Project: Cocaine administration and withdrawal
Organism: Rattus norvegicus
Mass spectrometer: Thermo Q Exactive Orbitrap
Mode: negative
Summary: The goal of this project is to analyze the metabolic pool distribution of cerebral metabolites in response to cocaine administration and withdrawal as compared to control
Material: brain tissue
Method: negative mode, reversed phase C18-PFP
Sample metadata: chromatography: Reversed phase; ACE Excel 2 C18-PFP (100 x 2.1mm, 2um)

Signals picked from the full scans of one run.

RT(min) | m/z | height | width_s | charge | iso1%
0.53 | 356.0 | 8.0e3 | 2 | - | -
0.54 | 380.1 | 1.3e4 | 3 | - | -
0.54 | 339.1 | 9.3e3 | 3 | - | -
0.55 | 340.1 | 1.8e4 | 2 | - | -
0.55 | 381.1 | 7.4e3 | 3 | - | -
0.55 | 205.0 | 3.2e4 | 2 | - | -
0.55 | 298.0 | 2.5e4 | 2 | - | -
0.55 | 579.1 | 2.1e4 | 3 | 1 | 24
0.55 | 185.1 | 2.1e4 | 2 | - | -
0.55 | 304.0 | 2.1e4 | 2 | 1 | 20
0.55 | 167.0 | 1.3e4 | 2 | - | -
0.55 | 191.0 | 1.1e4 | 2 | 1 | 21
0.55 | 127.0 | 7.0e3 | 2 | - | -
0.55 | 383.1 | 6.0e3 | 2 | - | -
0.56 | 331.0 | 6.1e3 | 3 | 1 | 33
0.58 | 129.0 | 3.0e4 | 3 | - | -
0.58 | 115.0 | 2.5e4 | 3 | - | -
0.58 | 153.0 | 2.2e4 | 3 | - | -
0.58 | 103.0 | 1.2e4 | 3 | - | -
0.58 | 461.0 | 9.2e3 | 3 | - | -
0.58 | 319.1 | 8.9e3 | 2 | - | -
0.58 | 163.0 | 7.3e3 | 2 | - | -
0.58 | 488.9 | 5.9e3 | 3 | - | -
0.58 | 282.1 | 2.7e4 | 6 | - | -
0.58 | 560.1 | 2.0e4 | 2 | - | -
0.58 | 454.2 | 2.0e4 | 4 | - | -
0.58 | 601.1 | 1.1e4 | 2 | - | -
0.58 | 327.0 | 1.1e4 | 2 | - | -
0.58 | 231.1 | 1.0e4 | 3 | - | -
0.59 | 177.0 | 3.7e4 | 2 | - | -
0.59 | 488.5 | 3.4e4 | 2 | - | -
0.59 | 99.0 | 3.1e4 | 3 | - | -
0.59 | 161.1 | 3.0e4 | 2 | - | -
0.59 | 528.7 | 2.7e4 | 2 | - | -
0.59 | 317.0 | 2.0e4 | 2 | - | -
0.59 | 538.7 | 1.3e4 | 4 | - | -
0.59 | 130.1 | 1.3e4 | 2 | - | -
0.59 | 474.2 | 9.5e3 | 1 | - | -
0.59 | 214.2 | 7.5e3 | 3 | - | -
0.59 | 530.0 | 7.4e3 | 2 | - | -
0.59 | 914.9 | 5.3e3 | 3 | - | -
0.60 | 175.1 | 3.6e4 | 2 | - | -
0.60 | 770.5 | 3.5e4 | 2 | - | -
0.60 | 629.6 | 3.3e4 | 2 | - | -
0.60 | 812.6 | 3.1e4 | 8 | - | -
0.60 | 87.0 | 3.0e4 | 3 | - | -
0.60 | 549.9 | 2.3e4 | 1 | - | -
0.60 | 409.8 | 1.4e4 | 3 | - | -
0.60 | 679.9 | 1.3e4 | 3 | - | -
0.60 | 85.0 | 1.2e4 | 2 | - | -
0.60 | 121.1 | 8.9e3 | 2 | - | -
0.60 | 341.0 | 8.9e3 | 2 | - | -
0.60 | 388.0 | 7.2e3 | 2 | - | -
0.60 | 931.9 | 5.6e3 | 1 | - | -
0.60 | 155.0 | 5.5e3 | 4 | - | -
0.60 | 701.9 | 3.8e4 | 2 | - | -
0.60 | 504.9 | 3.7e4 | 2 | - | -
0.60 | 940.8 | 3.4e4 | 2 | - | -
0.60 | 476.8 | 3.3e4 | 2 | - | -
0.60 | 996.8 | 3.3e4 | 6 | - | -
0.60 | 312.1 | 3.2e4 | 2 | - | -
0.60 | 897.8 | 2.9e4 | 2 | - | -
0.60 | 593.0 | 2.7e4 | 2 | - | -
0.60 | 777.9 | 2.4e4 | 3 | - | -
0.60 | 953.7 | 2.1e4 | 2 | - | -
0.60 | 426.1 | 2.0e4 | 1 | - | -
0.60 | 318.0 | 2.0e4 | 1 | - | -
0.60 | 255.2 | 1.5e4 | 3 | - | -
0.60 | 918.1 | 1.5e4 | 2 | - | -
0.60 | 754.8 | 1.2e4 | 1 | - | -
0.60 | 926.8 | 1.2e4 | 2 | - | -
0.60 | 854.9 | 1.2e4 | 2 | - | -
0.60 | 831.9 | 1.1e4 | 3 | - | -
0.60 | 734.8 | 9.6e3 | 2 | - | -
0.60 | 894.1 | 8.6e3 | 2 | - | -
0.60 | 263.1 | 8.2e3 | 2 | - | -
0.60 | 531.2 | 7.2e3 | 3 | - | -
0.60 | 963.8 | 5.8e3 | 2 | - | -
0.60 | 559.1 | 5.3e3 | 2 | - | -
0.61 | 750.9 | 3.8e4 | 2 | 1 | 30
0.61 | 843.0 | 3.8e4 | 2 | - | -
0.61 | 799.9 | 3.6e4 | 2 | - | -
0.61 | 128.1 | 3.4e4 | 3 | - | -
0.61 | 939.1 | 3.1e4 | 5 | - | -
0.61 | 927.9 | 3.1e4 | 2 | - | -
0.61 | 985.0 | 2.8e4 | 3 | - | -
0.61 | 561.1 | 2.7e4 | 3 | - | -
0.61 | 983.0 | 2.6e4 | 2 | 1 | 80
0.61 | 885.0 | 2.6e4 | 2 | - | -
0.61 | 610.8 | 2.4e4 | 4 | - | -
0.61 | 246.1 | 2.4e4 | 6 | - | -
0.61 | 582.0 | 2.1e4 | 6 | - | -
0.61 | 895.6 | 2.1e4 | 4 | - | -
0.61 | 976.0 | 1.7e4 | 2 | - | -
0.61 | 483.1 | 1.6e4 | 3 | - | -
0.61 | 456.0 | 1.6e4 | 3 | - | -
0.61 | 733.6 | 1.1e4 | 3 | - | -
0.61 | 722.7 | 1.1e4 | 2 | - | -
0.61 | 674.7 | 1.0e4 | 2 | - | -
0.61 | 190.0 | 9.4e3 | 2 | - | -
